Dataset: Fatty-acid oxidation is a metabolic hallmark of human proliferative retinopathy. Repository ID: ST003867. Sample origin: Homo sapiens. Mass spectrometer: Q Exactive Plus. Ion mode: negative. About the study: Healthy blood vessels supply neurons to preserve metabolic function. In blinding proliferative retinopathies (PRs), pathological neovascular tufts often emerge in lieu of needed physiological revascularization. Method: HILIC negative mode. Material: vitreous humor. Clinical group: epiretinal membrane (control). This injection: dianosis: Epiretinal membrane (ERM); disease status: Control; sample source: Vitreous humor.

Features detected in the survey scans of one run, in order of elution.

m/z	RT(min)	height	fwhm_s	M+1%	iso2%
122.022	5.08	2.4e5	27	-	-
486.315	5.08	1.7e5	6	-	-
209.066	5.09	8.6e5	70	-	-
196.994	5.09	9.1e5	80	-	-
459.313	5.10	3.0e5	100	-	-
141.012	5.10	6.0e5	6	-	-
174.041	5.10	2.8e5	16	-	-
450.276	5.10	1.7e5	3	-	-
218.007	5.10	1.6e5	1	-	-
202.054	5.11	2.4e5	31	-	-
286.046	5.11	1.7e5	6	-	-
287.098	5.11	1.7e5	8	-	-
71.014	5.12	4.6e5	1	-	-
301.096	5.12	3.0e5	15	-	-
267.036	5.12	2.6e5	15	-	-
135.030	5.12	1.0e6	9	-	-
205.054	5.12	3.6e5	21	-	-
488.287	5.12	2.8e5	13	-	-
383.120	5.12	2.1e5	8	-	-
309.083	5.12	2.0e5	12	-	-
334.144	5.12	1.8e5	7	-	-
539.323	5.12	1.5e5	11	-	-
194.979	5.12	1.5e5	9	-	-
87.009	5.13	1.8e6	1	-	-
76.970	5.13	1.2e6	13	-	-
209.073	5.13	2.3e5	18	-	-
369.105	5.13	1.6e5	2	-	-
207.080	5.13	1.5e5	7	-	-
108.996	5.13	1.6e6	4	-	-
138.020	5.13	1.9e5	17	-	-
435.276	5.13	1.9e5	9	-	-
179.056	5.13	1.7e5	12	-	-
271.031	5.13	1.6e5	4	-	-
116.027	5.14	1.6e5	12	-	-
168.963	5.15	7.5e5	58	-	-
129.019	5.15	6.7e5	4	-	-
141.012	5.15	6.4e5	6	-	-
85.029	5.15	1.6e5	1	-	-
103.004	5.15	3.0e5	68	-	-
108.996	5.16	1.4e6	1	-	-
246.981	5.16	2.4e5	29	-	-
272.089	5.16	1.8e5	15	-	-
87.009	5.16	1.8e6	2	-	-
115.040	5.16	5.0e5	42	-	-
167.378	5.16	1.5e5	74	-	-
98.972	5.17	1.6e6	4	-	-
174.013	5.17	1.2e6	18	-	-
141.012	5.17	5.8e5	7	-	-
145.014	5.17	5.7e5	25	-	-
247.041	5.17	5.9e5	52	-	-
71.014	5.18	4.4e5	3	-	-
76.970	5.18	1.2e6	2	-	-
87.009	5.19	1.9e6	2	-	-
108.996	5.19	1.6e6	3	-	-
119.017	5.19	1.3e6	7	-	-
97.976	5.19	2.7e5	16	-	-
214.079	5.19	1.6e5	6	-	-
255.016	5.20	5.3e5	19	-	-
227.076	5.20	1.8e5	13	-	-
254.020	5.20	1.6e5	3	-	-
495.304	5.20	1.5e5	4	-	-
188.970	5.20	1.5e6	19	-	-
195.050	5.20	1.3e6	17	-	-
142.999	5.20	1.2e6	25	-	-
71.014	5.20	5.1e5	6	-	-
154.999	5.20	3.6e5	17	-	-
198.990	5.20	3.2e5	13	-	-
190.965	5.20	2.1e5	7	-	-
135.030	5.21	1.0e6	1	-	-
78.966	5.21	3.9e5	16	-	-
156.997	5.22	8.6e5	16	-	-
249.038	5.22	2.6e5	14	-	-
287.043	5.22	6.7e5	17	-	-
176.949	5.23	1.1e6	10	-	-
141.011	5.23	4.8e5	3	-	-
163.025	5.23	4.5e5	82	-	-
110.992	5.23	3.5e5	16	-	-
76.970	5.23	1.2e6	3	-	-
99.971	5.24	1.6e5	6	-	-
581.371	5.24	1.6e5	4	-	-
141.012	5.24	5.2e5	5	-	-
108.996	5.25	1.7e6	4	-	-
135.030	5.25	1.0e6	2	-	-
146.046	5.26	6.7e5	5	-	-
103.040	5.26	1.6e5	8	-	-
76.970	5.26	1.4e6	2	-	-
212.086	5.26	3.9e5	128	-	-
189.969	5.26	1.6e5	7	-	-
101.024	5.27	9.1e5	4	-	-
129.056	5.27	5.7e5	27	-	-
539.323	5.27	1.5e5	3	-	-
141.012	5.27	5.7e5	7	-	-
100.934	5.27	3.4e5	64	-	-
85.029	5.27	1.6e5	1	-	-
246.995	5.27	1.6e5	11	-	-
194.979	5.27	1.5e5	3	-	-
132.030	5.27	1.5e5	3	-	-
175.953	5.28	5.1e5	15	-	-
167.013	5.28	1.7e5	3	-	-
119.035	5.28	3.5e5	42	-	-
167.028	5.28	2.3e5	3	-	-
195.058	5.28	1.7e5	3	-	-
135.030	5.29	1.0e6	3	-	-
124.015	5.29	2.2e5	6	-	-
169.025	5.29	2.1e5	6	-	-
71.014	5.30	3.8e5	1	-	-
213.075	5.30	2.5e5	6	-	-
249.024	5.30	1.9e5	5	-	-
76.970	5.31	1.2e6	2	-	-
101.024	5.31	8.7e5	3	-	-
98.972	5.31	1.5e6	7	-	-
168.019	5.31	4.6e5	7	-	-
335.050	5.31	2.4e5	4	-	-
197.032	5.32	6.9e5	7	11	-
189.003	5.32	2.1e5	5	-	-
71.014	5.33	3.3e5	2	-	-
115.004	5.33	3.0e5	1	-	-
515.305	5.34	2.4e5	35	-	-
130.944	5.34	1.5e5	2	-	-
76.970	5.34	1.6e6	5	-	-
540.318	5.34	2.1e5	15	-	-
115.004	5.35	3.1e5	2	-	-
71.014	5.36	3.0e5	2	-	-
119.017	5.38	1.1e6	7	4	-
176.984	5.38	7.1e5	74	-	-
129.019	5.38	5.2e5	8	-	-
212.065	5.38	4.0e5	40	-	-
175.036	5.38	3.6e5	7	-	-
172.950	5.38	1.7e5	6	-	-
108.996	5.38	1.6e6	11	-	-
90.986	5.39	2.6e5	49	-	-
120.425	5.39	1.9e5	78	-	-
175.036	5.40	3.2e5	8	-	-
286.047	5.40	1.7e5	14	-	-
156.013	5.41	1.1e6	5	-	-
119.017	5.42	1.1e6	6	-	-
115.004	5.42	2.7e5	2	-	-
213.075	5.42	2.4e5	6	-	-
76.970	5.43	1.4e6	3	-	-
191.020	5.43	1.2e6	50	-	-
101.024	5.43	8.5e5	10	-	-
105.019	5.43	9.2e5	18	-	-
274.060	5.43	3.6e5	78	-	-
130.944	5.43	1.5e5	3	-	-
141.024	5.43	4.4e5	3	-	-
141.011	5.46	4.4e5	8	-	-
175.036	5.46	3.2e5	6	-	-
469.289	5.46	1.5e5	2	-	-
99.006	5.47	1.8e6	2	-	-
135.030	5.47	1.1e6	22	-	-
129.019	5.47	4.6e5	9	-	-
115.004	5.47	2.2e5	4	-	-
105.019	5.47	8.9e5	3	-	-
158.989	5.47	2.8e5	66	-	-
76.970	5.48	1.5e6	2	-	-
71.014	5.48	3.7e5	2	-	-
514.303	5.49	7.5e5	91	-	-
299.081	5.49	3.1e5	44	-	-
471.261	5.49	1.7e5	18	-	-
141.012	5.50	4.5e5	13	-	-
175.036	5.50	3.3e5	4	-	-
519.333	5.50	1.8e5	23	-	-
119.017	5.50	1.0e6	4	-	-
272.089	5.50	1.7e5	3	-	-
158.912	5.50	2.5e5	38	-	-
213.075	5.52	2.2e5	4	-	-
115.004	5.52	2.3e5	1	-	-
101.024	5.53	7.1e5	4	-	-
71.014	5.53	2.9e5	5	-	-
175.036	5.53	2.8e5	5	-	-
143.022	5.54	4.9e5	1	-	-
113.022	5.54	8.8e5	9	-	-
115.004	5.54	1.8e5	1	-	-
99.006	5.55	1.7e6	3	2	-
108.996	5.56	1.7e6	14	-	-
76.970	5.56	1.5e6	5	-	-
141.023	5.56	4.3e5	36	-	-
141.012	5.56	3.5e5	3	-	-
119.017	5.59	9.7e5	3	-	-
172.951	5.59	1.5e5	4	-	-
71.014	5.60	2.9e5	1	-	-
101.024	5.60	7.3e5	11	-	-
476.339	5.60	2.0e5	74	-	-
254.020	5.61	1.8e5	18	20	-
172.950	5.61	1.6e5	4	-	-
129.019	5.61	3.6e5	2	-	-
175.035	5.61	3.3e5	8	-	-
160.912	5.61	2.4e5	45	-	-
76.970	5.63	1.3e6	2	-	-
119.017	5.63	8.8e5	1	-	-
71.014	5.64	2.5e5	1	-	-
115.004	5.64	2.0e5	5	-	-
129.019	5.64	3.6e5	9	-	-
119.017	5.64	8.9e5	1	-	-
99.006	5.65	1.6e6	5	-	-
141.011	5.66	3.7e5	8	9	-
175.036	5.66	2.9e5	8	-	-
71.014	5.67	2.4e5	2	-	-
115.004	5.67	1.6e5	2	-	-
172.965	5.68	1.7e5	13	-	-
274.105	5.69	2.0e5	5	-	-
105.019	5.69	1.1e6	13	-	-
96.976	5.70	1.7e6	2	-	-
156.013	5.70	1.1e6	57	-	-
141.011	5.70	3.3e5	5	-	-
175.037	5.70	2.7e5	3	-	-
71.014	5.70	2.4e5	1	-	-
115.004	5.71	1.8e5	1	-	-
71.014	5.72	2.4e5	4	-	-
476.291	5.73	1.7e5	77	-	-
199.171	5.73	1.5e5	32	-	-
213.075	5.73	2.5e5	5	-	-
511.274	5.74	1.5e5	10	-	-
157.994	5.75	1.6e5	13	-	-
99.006	5.75	1.6e6	2	-	-
96.976	5.75	1.5e6	2	-	-
76.970	5.75	1.7e6	7	-	-
141.020	5.75	8.5e5	1	-	-
116.929	5.76	3.9e5	22	-	-
141.011	5.76	3.1e5	4	-	-
138.020	5.76	1.9e5	18	-	-
135.030	5.77	1.1e6	9	-	-
175.036	5.77	3.0e5	3	-	-
105.019	5.78	1.1e6	4	6	-
115.004	5.78	1.8e5	5	-	-
71.014	5.78	2.0e5	2	-	-
96.976	5.78	1.4e6	2	-	-
172.965	5.80	1.7e5	10	-	-
129.019	5.81	3.5e5	12	-	-
156.997	5.81	2.5e5	35	-	-
175.036	5.81	2.9e5	5	-	-
71.014	5.81	2.1e5	2	-	-
96.976	5.82	1.5e6	4	-	-
99.006	5.82	1.5e6	6	-	-
76.970	5.82	1.4e6	1	-	-
141.011	5.82	3.2e5	9	-	-
175.036	5.82	2.9e5	5	-	-
115.004	5.82	1.6e5	7	-	-
212.065	5.82	3.3e5	12	-	-
463.307	5.82	2.3e5	45	-	-
172.950	5.82	1.6e5	3	-	-
135.030	5.84	1.1e6	2	-	-
617.350	5.84	1.6e5	25	-	-
116.929	5.85	4.4e5	9	-	-
76.970	5.85	1.5e6	2	-	-
71.014	5.85	2.0e5	2	-	-
96.976	5.86	1.2e6	2	-	-
119.017	5.86	8.4e5	30	4	-
213.075	5.86	2.4e5	1	-	-
334.144	5.87	1.7e5	59	-	-
172.965	5.87	1.7e5	19	-	-
135.030	5.87	9.7e5	4	-	-
141.024	5.88	2.7e5	5	-	-
127.001	5.89	1.9e6	2	-	-
416.270	5.89	3.8e5	123	-	-
435.276	5.89	1.9e5	14	-	-
691.388	5.89	1.8e5	29	-	-
76.970	5.89	1.6e6	3	-	-
99.006	5.90	1.3e6	2	-	-
214.079	5.90	1.8e5	16	-	-
175.036	5.91	2.6e5	7	-	-
141.012	5.92	2.9e5	9	-	-
116.929	5.93	4.6e5	7	-	-
172.966	5.95	1.9e5	18	-	-
127.001	5.96	1.8e6	3	-	-
129.019	5.97	3.2e5	17	-	-
175.036	5.98	2.5e5	8	-	-
213.075	5.98	2.4e5	2	-	-
172.950	5.98	1.5e5	9	-	-
96.977	5.98	1.2e6	2	-	-
254.961	5.99	5.9e5	172	-	-
141.011	6.00	2.8e5	11	-	-
172.951	6.02	1.5e5	8	-	-
141.012	6.02	2.1e5	1	-	-
157.124	6.03	3.7e5	146	-	-
127.001	6.04	1.7e6	2	-	-
96.976	6.04	1.2e6	2	-	-
175.036	6.05	2.6e5	9	-	-
270.935	6.05	1.8e5	53	-	-
242.176	6.05	1.5e5	2	-	-
497.276	6.06	1.9e5	12	-	-
116.929	6.07	4.7e5	4	-	-
581.371	6.07	1.7e5	35	-	-
175.036	6.07	2.7e5	7	-	-
76.970	6.08	1.6e6	12	-	-
212.065	6.08	3.5e5	20	-	-
71.014	6.08	1.9e5	9	-	-
127.001	6.09	1.6e6	5	-	-
141.020	6.11	7.4e5	1	6	-
105.019	6.14	1.3e6	22	6	-
141.011	6.14	2.2e5	2	-	-
71.014	6.14	1.8e5	6	-	-
76.970	6.14	1.5e6	3	-	-
175.036	6.14	2.7e5	4	-	-
141.012	6.14	2.7e5	13	-	-
172.951	6.14	1.6e5	10	-	-
141.012	6.16	2.9e5	9	-	-
172.952	6.16	1.9e5	2	-	-
135.030	6.17	1.0e6	18	-	-
450.276	6.17	2.0e5	12	12	-
172.951	6.17	1.8e5	9	-	-
175.036	6.17	2.5e5	6	-	-
87.009	6.21	1.5e6	4	-	-
99.006	6.21	1.2e6	8	-	-
239.017	6.21	1.2e6	5	-	-
116.929	6.21	5.3e5	11	-	-
175.037	6.21	2.6e5	9	-	-
494.321	6.21	1.9e5	71	-	-
132.996	6.22	3.4e5	82	-	-
120.013	6.22	2.9e5	5	-	-
260.998	6.22	1.6e5	5	-	-
127.001	6.24	1.5e6	4	-	-
214.079	6.25	1.6e5	8	-	-
127.002	6.26	1.3e6	1	-	-
87.009	6.26	1.2e6	2	-	-
212.067	6.27	3.3e5	6	-	-
172.952	6.28	1.8e5	5	-	-
172.950	6.31	1.7e5	7	-	-
116.929	6.35	5.5e5	1	-	-
141.021	6.35	4.6e5	1	-	-
212.065	6.35	3.3e5	24	-	-
76.970	6.36	1.6e6	5	-	-
119.017	6.36	7.4e5	28	-	-
87.009	6.36	1.2e6	2	-	-
142.020	6.37	1.4e6	4	3	-
71.014	6.37	1.9e5	9	-	-
213.075	6.39	2.4e5	3	-	-
87.009	6.40	9.9e5	2	-	-
246.940	6.40	3.7e5	201	-	-
364.239	6.40	3.4e5	195	-	-
76.970	6.40	1.5e6	3	-	-
175.036	6.40	2.6e5	16	-	-
95.980	6.41	3.7e5	70	-	-
141.024	6.42	2.0e5	7	-	-
87.009	6.42	1.0e6	1	-	-
172.950	6.42	1.9e5	8	-	-
87.009	6.44	8.9e5	2	-	-
156.991	6.46	1.7e6	39	-	-
87.009	6.46	9.6e5	15	-	-
175.037	6.46	2.5e5	4	-	-
175.036	6.46	2.5e5	8	-	-
141.012	6.46	2.2e5	9	-	-
172.950	6.46	1.9e5	4	-	-
141.012	6.46	1.7e5	6	-	-
116.929	6.47	6.4e5	17	-	-
213.075	6.48	2.2e5	2	-	-
115.004	6.48	1.7e5	13	-	-
214.082	6.49	2.1e5	9	-	-
108.996	6.49	1.3e6	17	-	-
135.030	6.49	9.6e5	21	-	-
175.051	6.49	3.2e5	132	-	-
141.012	6.49	2.3e5	2	-	-
172.952	6.49	2.1e5	4	-	-
172.965	6.52	1.8e5	28	-	-
76.970	6.52	1.8e6	11	-	-
71.014	6.53	1.6e5	12	-	-
213.075	6.53	2.1e5	5	-	-
175.036	6.54	2.4e5	3	-	-
599.381	6.54	2.1e5	172	-	-
442.271	6.55	1.5e5	61	-	-
172.950	6.55	1.9e5	10	-	-
105.019	6.56	1.5e6	24	-	-
175.036	6.56	2.4e5	4	-	-
141.011	6.56	1.8e5	5	-	-
129.019	6.56	4.0e5	20	-	-
141.012	6.60	2.0e5	6	-	-
90.986	6.60	2.0e5	70	-	-
105.019	6.61	1.5e6	4	-	-
141.012	6.62	1.8e5	7	-	-
212.065	6.63	3.1e5	24	-	-
175.037	6.65	2.0e5	3	-	-
115.004	6.65	2.3e5	8	-	-
132.996	6.66	3.1e5	2	-	-
76.970	6.67	1.7e6	3	-	-
175.036	6.68	2.5e5	10	-	-
486.316	6.68	2.1e5	136	-	-
105.019	6.68	1.4e6	8	-	-
175.053	6.68	2.0e5	6	-	-
115.004	6.68	1.8e5	3	-	-
116.929	6.70	5.7e5	15	-	-
129.019	6.70	5.2e5	15	-	-
141.011	6.70	1.7e5	10	-	-
76.970	6.72	1.7e6	1	-	-
172.950	6.74	2.1e5	14	-	-
115.004	6.75	2.1e5	3	-	-
76.970	6.75	1.9e6	6	-	-
147.030	6.76	1.9e5	21	-	-
175.036	6.78	2.4e5	6	-	-
141.012	6.78	1.6e5	6	-	-
172.951	6.80	2.1e5	8	-	-
71.014	6.80	1.8e5	20	-	-
135.030	6.82	9.2e5	21	-	-
142.020	6.82	1.0e6	1	3	-
141.011	6.82	1.5e5	4	-	-
635.360	6.83	2.0e5	15	30	-
286.105	6.83	1.6e5	6	-	-
141.012	6.83	1.6e5	8	-	-
142.999	6.83	3.2e5	13	-	-
108.996	6.85	1.2e6	9	-	-
554.372	6.86	2.9e5	194	-	-
